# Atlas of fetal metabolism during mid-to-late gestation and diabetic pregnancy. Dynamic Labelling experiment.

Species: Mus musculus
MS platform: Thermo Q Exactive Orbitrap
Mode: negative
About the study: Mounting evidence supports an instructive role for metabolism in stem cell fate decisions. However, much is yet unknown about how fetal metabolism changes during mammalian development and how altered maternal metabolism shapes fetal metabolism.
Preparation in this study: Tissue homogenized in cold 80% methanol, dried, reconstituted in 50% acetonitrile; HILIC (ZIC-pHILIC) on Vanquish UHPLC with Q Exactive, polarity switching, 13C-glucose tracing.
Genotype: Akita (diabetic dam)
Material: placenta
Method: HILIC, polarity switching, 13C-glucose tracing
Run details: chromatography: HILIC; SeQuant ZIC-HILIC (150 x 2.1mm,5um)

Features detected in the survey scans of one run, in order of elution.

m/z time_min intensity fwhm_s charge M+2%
382.9514 10.82 3.7e4 17 - -
239.8703 10.82 3.2e4 41 - -
242.8719 10.82 2.9e4 41 - -
376.9432 10.82 2.6e4 13 - -
370.8702 10.82 1.8e4 166 - -
138.9788 10.82 1.8e4 13 - -
318.8473 10.82 1.8e4 34 - -
448.8969 10.82 1.6e4 13 - -
312.8485 10.82 1.4e4 27 - -
264.9512 10.88 1.2e5 23 - -
208.9334 10.88 7.9e4 41 - -
286.9111 10.88 4.5e4 41 - -
210.9304 10.88 3.5e4 44 - -
166.9737 10.88 3.5e4 23 - -
136.8902 10.88 2.3e4 54 - -
286.9330 10.88 2.3e4 17 - -
615.0897 10.88 2.1e4 17 - -
288.9080 10.88 2.0e4 47 - -
156.0553 10.88 9.0e3 44 - -
426.8582 10.98 1.5e4 173 - -
145.9822 10.98 1.0e4 146 - -
201.1345 11.04 1.3e5 17 - -
134.8932 11.04 7.7e4 51 - -
368.9979 11.04 7.5e4 17 - -
359.8694 11.04 1.2e4 108 - -
246.0563 11.04 1.2e4 30 - -
286.8896 11.04 1.1e4 20 - -
163.1115 11.04 9.1e3 58 - -
184.0612 11.04 8.3e3 17 - -
220.9175 11.10 1.2e4 166 - -
172.1411 11.10 1.0e4 75 - -
180.9249 11.10 9.1e3 24 - -
462.0654 11.16 5.5e4 13 - -
246.8970 11.16 1.4e4 34 - -
818.2592 11.21 1.8e4 13 2 -
126.0546 11.21 1.3e4 82 - -
238.9281 11.21 1.1e4 108 - -
286.0123 11.27 9.1e3 38 - -
154.0496 11.27 8.8e3 28 - -
189.1232 11.33 6.7e4 18 - -
402.9934 11.33 4.3e4 14 - -
194.9140 11.33 2.4e4 41 - -
161.0917 11.33 1.3e4 18 - -
177.8940 11.33 1.0e4 38 - -
260.1284 11.33 9.7e3 113 - -
183.1377 11.33 7.7e3 21 - -
192.9102 11.39 1.8e5 54 - -
196.9022 11.39 1.6e5 54 - -
114.9327 11.39 1.5e5 54 - -
273.8823 11.39 1.4e5 54 - -
543.9634 11.39 1.1e5 14 - -
442.0155 11.39 1.0e5 14 - -
350.8592 11.39 9.2e4 54 1 -
131.0812 11.39 8.4e4 28 - -
497.0636 11.39 8.3e4 18 - -
118.9254 11.39 7.2e4 54 - -
99.9244 11.39 6.9e4 61 - -
176.8940 11.39 6.9e4 54 - -
565.9451 11.39 6.3e4 14 - -
274.8798 11.39 5.5e4 54 - -
175.0235 11.39 4.9e4 14 - -
587.9273 11.39 4.0e4 14 - -
270.8878 11.39 3.7e4 51 - -
136.9416 11.39 3.3e4 122 - -
362.0497 11.39 2.9e4 14 - -
146.0445 11.39 2.3e4 31 - -
178.9018 11.39 2.0e4 95 - -
244.8738 11.39 1.4e4 31 - -
138.9090 11.39 1.3e4 24 - -
166.0473 11.39 1.0e4 28 - -
228.2040 11.39 9.4e3 48 - -
178.9096 11.39 8.3e3 38 - -
237.9311 11.45 4.2e4 338 - -
899.2852 11.45 1.6e4 21 2 -
253.0853 11.45 1.3e4 71 - -
254.9058 11.45 1.2e4 108 - -
337.8973 11.45 9.4e3 37 - -
259.0216 11.51 4.3e4 17 - -
237.0982 11.51 2.0e4 17 - -
209.0895 11.51 1.7e4 122 - -
297.9162 11.51 1.6e4 352 - -
96.9869 11.51 1.5e4 491 - -
240.8889 11.51 8.5e3 55 - -
188.9381 11.56 1.6e5 388 - -
312.9133 11.56 4.1e4 176 - -
350.8691 11.56 3.4e4 125 - -
343.8952 11.56 2.9e4 173 - -
110.9385 11.56 1.3e4 108 - -
329.8949 11.56 1.2e4 115 - -
172.9489 11.56 9.9e3 21 - -
269.9282 11.56 9.8e3 58 - -
277.9238 11.62 7.3e4 179 - -
416.8406 11.62 2.3e4 183 - -
282.9100 11.62 1.6e4 369 - -
130.0860 11.62 9.9e3 78 - -
368.8822 11.62 9.4e3 54 - -
313.9301 11.62 8.7e3 37 - -
419.8568 11.62 8.5e3 40 - -
334.8951 11.68 1.2e5 173 - -
310.8767 11.68 5.9e4 359 - -
440.8585 11.68 1.5e4 135 - -
438.8640 11.68 1.3e4 95 - -
105.9346 11.68 9.0e3 23 - -
121.0645 11.68 8.9e3 74 - -
211.1328 11.68 8.9e3 44 - -
268.9236 11.73 5.9e4 176 - -
400.8668 11.73 5.8e4 132 - -
523.9376 11.73 1.1e4 82 - -
173.1170 11.73 9.0e3 24 - -
244.9048 11.79 7.8e4 405 - -
128.0703 11.79 5.0e4 20 - -
187.1440 11.79 4.1e4 20 - -
460.8460 11.79 2.7e4 156 - -
194.9138 11.79 2.2e4 30 - -
116.9322 11.79 1.6e4 98 - -
244.8739 11.79 1.1e4 33 - -
140.0339 11.79 8.6e3 44 - -
220.9351 11.84 5.2e4 563 - -
417.9740 11.84 2.9e4 125 - -
483.9455 11.84 2.0e4 138 - -
393.9553 11.84 1.3e4 142 - -
138.9090 11.84 1.1e4 27 - -
177.9018 11.84 1.1e4 20 - -
142.0396 11.84 1.0e4 17 - -
216.9207 11.84 9.8e3 84 - -
191.0926 11.84 9.8e3 37 - -
212.0926 11.84 9.3e3 30 - -
126.0295 11.84 8.9e3 23 - -
145.0856 11.84 8.0e3 24 - -
294.9027 11.90 1.1e5 183 - -
206.9488 11.90 7.0e4 375 - -
276.9312 11.90 2.9e4 462 - -
290.0284 11.90 2.3e4 391 - -
321.0103 11.90 2.2e4 276 - -
253.9052 11.90 1.4e4 122 - -
359.8902 11.90 1.4e4 122 - -
321.8942 11.90 1.3e4 327 - -
153.0907 11.90 1.2e4 125 - -
361.0028 11.90 1.2e4 112 - -
156.9197 11.90 1.1e4 30 - -
256.9138 11.90 1.1e4 71 - -
123.0074 11.90 8.4e3 27 - -
498.8305 11.90 7.9e3 30 - -
194.9386 11.95 5.2e4 474 - -
171.9590 11.95 4.3e4 349 - -
156.9538 11.95 4.2e4 428 - -
377.9816 11.95 4.1e4 180 - -
420.8536 11.95 3.7e4 155 - -
358.8793 11.95 2.9e4 418 - -
234.9321 11.95 2.0e4 702 - -
293.8978 11.95 2.0e4 173 - -
176.9280 11.95 1.5e4 381 - -
542.7917 11.95 1.1e4 115 - -
352.8569 11.95 1.0e4 43 - -
157.0605 11.95 1.0e4 47 - -
362.8769 11.95 9.9e3 95 - -
222.9256 11.95 9.8e3 70 - -
291.9103 11.95 8.6e3 44 - -
280.9021 12.01 5.8e4 491 - -
286.9241 12.01 1.7e4 206 - -
526.8174 12.01 1.3e4 95 - -
482.8252 12.01 1.1e4 102 - -
300.9025 12.01 7.6e3 27 - -
204.9121 12.06 7.8e4 478 - -
298.9126 12.06 5.0e4 553 - -
380.8612 12.06 2.9e4 168 - -
286.0123 12.06 1.0e4 24 - -
320.8945 12.12 6.8e4 445 - -
360.8868 12.12 3.3e4 389 - -
319.8981 12.12 2.0e4 362 - -
116.9325 12.12 1.1e4 13 - -
386.1809 12.12 1.0e4 27 - -
172.1411 12.12 9.1e3 54 - -
260.9171 12.12 8.4e3 30 - -
485.1971 12.18 1.8e5 20 1 -
507.1786 12.18 2.1e4 20 - -
529.1607 12.18 1.3e4 17 - -
149.0342 12.18 1.0e4 95 - -
345.1266 12.23 6.6e4 23 - -
367.1085 12.23 3.0e4 23 - -
187.1188 12.23 1.8e4 13 - -
407.1011 12.23 1.5e4 17 - -
166.0457 12.23 1.2e4 141 - -
473.0722 12.23 1.2e4 20 - -
136.8902 12.23 1.2e4 40 - -
215.0552 12.23 8.8e3 27 - -
286.8895 12.23 8.6e3 40 - -
134.8932 12.29 3.7e4 54 - -
217.0715 12.29 2.6e4 23 - -
199.1050 12.29 1.5e4 13 - -
272.0178 12.29 1.5e4 442 - -
164.0816 12.29 9.1e3 37 - -
122.0345 12.35 5.2e4 180 - -
281.9018 12.35 1.3e4 281 - -
139.9741 12.35 1.2e4 278 - -
371.0412 12.35 1.1e4 13 - -
458.8383 12.35 1.0e4 50 - -
204.0878 12.35 1.0e4 23 - -
200.0564 12.35 9.8e3 17 - -
124.9900 12.35 8.3e3 33 - -
257.9238 12.40 2.2e4 494 - -
398.8715 12.40 1.7e4 425 - -
307.9941 12.40 8.8e3 30 - -
180.9249 12.40 8.8e3 23 - -
219.9388 12.46 1.5e4 438 - -
442.8338 12.46 1.2e4 105 - -
168.0571 12.46 1.1e4 112 - -
262.9186 12.46 1.1e4 77 - -
417.1786 12.46 1.0e4 27 - -
256.9139 12.46 1.0e4 30 - -
259.9199 12.51 1.5e4 478 - -
520.8101 12.51 1.4e4 118 - -
246.0563 12.51 1.3e4 34 - -
246.8970 12.51 1.2e4 40 - -
264.1597 12.51 1.1e4 170 - -
120.9951 12.51 1.1e4 115 - -
388.8906 12.57 1.2e4 33 - -
294.8876 12.57 9.9e3 47 - -
209.9330 12.57 9.8e3 23 - -
123.0438 12.57 9.5e3 20 - -
185.0451 12.57 8.6e3 23 - -
159.1014 12.57 8.2e3 30 - -
364.0251 12.62 1.5e5 13 - -
386.0069 12.62 1.2e5 13 - -
216.0502 12.62 1.2e5 13 - -
208.9334 12.62 9.7e4 44 - -
172.0602 12.62 6.1e4 13 - -
407.9887 12.62 6.0e4 13 - -
286.9111 12.62 5.0e4 47 - -
210.9304 12.62 4.2e4 50 - -
310.9011 12.62 3.1e4 130 - -
146.0444 12.62 3.1e4 13 - -
288.9082 12.62 3.0e4 40 - -
196.0608 12.62 1.4e4 37 - -
268.9006 12.62 1.1e4 30 - -
154.0496 12.62 9.8e3 80 - -
337.8972 12.68 1.0e4 17 - -
155.9580 12.68 7.6e3 33 - -
239.0587 12.79 1.0e4 30 - -
200.0926 12.79 1.0e4 34 - -
149.0594 12.85 1.3e4 471 - -
234.9438 12.85 8.4e3 30 - -
203.0557 12.90 6.9e4 27 - -
94.9824 12.90 2.1e4 155 - -
205.0527 12.90 2.1e4 23 - -
357.0255 12.96 1.4e5 26 1 -
397.0178 12.96 6.8e4 26 - -
233.9231 12.96 6.3e4 371 - -
462.9896 12.96 5.0e4 30 - -
300.0543 12.96 4.4e4 20 - -
356.1849 12.96 3.3e4 26 - -
525.1123 12.96 3.2e4 13 - -
372.9993 12.96 3.2e4 23 - -
174.9607 12.96 2.7e4 334 - -
502.9819 12.96 2.6e4 30 - -
448.9886 12.96 2.2e4 20 - -
199.0686 12.96 2.1e4 20 - -
269.0721 12.96 2.1e4 13 - -
440.1043 12.96 2.0e4 20 - -
374.1330 12.96 1.9e4 13 - -
307.0280 12.96 1.9e4 20 - -
145.0921 12.96 1.8e4 16 - -
412.9917 12.96 1.7e4 23 - -
329.1586 12.96 1.7e4 13 - -
480.0970 12.96 1.6e4 16 - -
482.9721 12.96 1.5e4 16 - -
208.0967 12.96 1.5e4 507 - -
504.9538 12.96 1.4e4 13 - -
386.1808 12.96 1.3e4 33 - -
213.0841 12.96 1.2e4 20 - -
165.0630 12.96 1.2e4 13 - -
172.9645 12.96 1.1e4 46 - -
200.1725 12.96 1.0e4 50 - -
145.0857 12.96 1.0e4 43 - -
226.1076 12.96 1.0e4 63 - -
142.0495 12.96 1.0e4 33 - -
319.0623 13.01 1.8e5 20 - -
174.9534 13.01 1.2e5 404 - -
291.0542 13.01 1.0e5 20 - -
194.0898 13.01 8.0e4 33 - -
210.0847 13.01 5.1e4 30 - -
143.0812 13.01 4.2e4 30 - -
234.9204 13.01 4.1e4 377 - -
251.0616 13.01 3.3e4 20 - -
181.0578 13.01 3.1e4 26 - -
265.0563 13.01 3.1e4 23 - -
337.1846 13.01 3.0e4 30 - -
459.1408 13.01 2.9e4 13 - -
146.0940 13.01 2.9e4 23 - -
230.0747 13.01 2.8e4 23 - -
488.9810 13.01 2.7e4 26 - -
406.0181 13.01 2.4e4 20 - -
223.0868 13.01 2.3e4 20 - -
287.0381 13.01 2.2e4 20 - -
334.1406 13.01 1.9e4 16 - -
327.0303 13.01 1.8e4 23 - -
340.0466 13.01 1.6e4 16 - -
478.9631 13.01 1.5e4 26 - -
263.0796 13.01 1.5e4 16 - -
582.9304 13.01 1.3e4 13 - -
604.9122 13.01 1.3e4 16 - -
446.0105 13.01 1.1e4 16 - -
116.9194 13.01 1.0e4 27 - -
135.0296 13.01 8.6e3 50 - -
126.0546 13.07 2.6e4 79 - -
145.1027 13.07 1.9e4 23 - -
136.9350 13.07 1.9e4 364 - -
172.9912 13.07 1.1e4 129 - -
180.0765 13.07 1.0e4 83 - -
242.1030 13.07 1.0e4 43 - -
158.0346 13.07 9.6e3 20 - -
154.9520 13.07 8.7e3 36 - -
229.0792 13.12 5.8e4 33 - -
568.9530 13.12 1.5e4 26 - -
158.0710 13.12 8.4e3 30 - -
271.2272 13.18 1.2e4 36 - -
274.9241 13.18 1.0e4 16 - -
139.0750 13.18 1.0e4 36 - -
294.8872 13.18 9.4e3 16 - -
293.8902 13.23 1.6e4 164 - -
542.7907 13.23 1.2e4 23 - -
255.9178 13.23 8.6e3 26 - -
235.1805 13.28 1.2e4 189 - -
140.9848 13.28 1.1e4 33 - -
156.9503 13.34 2.0e4 301 - -
483.9455 13.34 1.4e4 23 - -
253.0852 13.34 1.3e4 135 - -
359.8905 13.34 1.3e4 13 - -
123.0437 13.34 9.6e3 33 - -
157.0605 13.34 9.4e3 60 - -
150.0005 13.34 9.1e3 49 - -
178.9327 13.39 2.2e4 556 - -
172.9488 13.39 1.4e4 205 - -
145.9821 13.39 1.2e4 39 - -
392.8328 13.39 9.5e3 23 - -
253.9052 13.45 1.3e4 59 - -
304.8998 13.45 1.0e4 23 - -
135.0801 13.45 9.7e3 161 - -
155.9455 13.51 1.4e5 404 - -
341.1905 13.51 3.2e4 20 - -
141.0543 13.51 1.1e4 112 - -
116.9194 13.51 1.0e4 13 - -
235.0777 13.56 1.8e5 23 - -
301.0496 13.56 1.4e5 23 - -
369.1966 13.56 9.3e4 16 - -
122.0345 13.56 6.9e4 46 - -
341.0417 13.56 6.1e4 23 - -
391.1787 13.56 3.2e4 13 - -
284.0707 13.56 3.2e4 23 - -
385.0317 13.56 2.6e4 20 - -
279.0677 13.56 2.6e4 20 - -
384.1910 13.56 2.5e4 20 - -
362.1467 13.56 2.4e4 16 - -
293.0623 13.56 2.3e4 20 - -
447.0056 13.56 2.0e4 20 - -
422.9873 13.56 1.5e4 16 - -
125.0958 13.56 1.4e4 418 - -
257.0856 13.56 1.3e4 13 - -
343.0621 13.56 1.1e4 17 - -
204.0878 13.56 1.0e4 132 - -
222.0961 13.56 1.0e4 13 - -
156.0764 13.62 1.4e5 20 - -
156.9428 13.62 1.0e5 347 - -
174.1003 13.62 5.6e4 20 - -
407.0136 13.62 5.5e4 23 - -
317.0235 13.62 2.8e4 23 - -
211.0591 13.62 2.0e4 23 - -
231.0619 13.62 1.5e4 13 - -
384.1285 13.62 1.5e4 16 - -
315.0444 13.62 1.5e4 13 - -
251.0517 13.62 1.5e4 16 - -
512.9772 13.62 1.3e4 16 - -
337.0260 13.62 1.3e4 16 - -
185.0450 13.62 1.0e4 82 - -
98.0345 13.62 9.4e3 63 - -
154.9524 13.62 9.3e3 33 - -
120.0441 13.62 9.1e3 30 - -
235.1203 13.67 5.2e4 364 - -
221.1536 13.67 2.2e4 387 - -
166.9561 13.67 1.8e4 356 - -
281.1498 13.67 1.2e4 307 - -
110.0710 13.67 1.2e4 155 - -
292.1909 13.67 1.0e4 29 - -
172.1411 13.67 9.5e3 43 - -
144.9740 13.72 4.8e4 56 - -
118.0495 13.72 2.6e4 59 - -
260.9281 13.72 2.5e4 405 - -
294.1781 13.72 1.8e4 833 - -
197.9567 13.72 1.7e4 628 - -
381.2018 13.72 1.6e4 179 - -
461.1583 13.72 1.3e4 103 - -
262.1440 13.72 1.1e4 93 - -
271.2271 13.72 1.0e4 26 - -
168.0805 13.72 9.2e3 56 - -
184.9662 13.78 2.6e4 374 - -
236.1043 13.78 2.1e4 819 - -
222.9257 13.78 1.6e4 79 - -
426.8581 13.78 1.2e4 109 - -
260.1283 13.78 1.2e4 76 - -
146.0446 13.78 9.1e3 30 - -
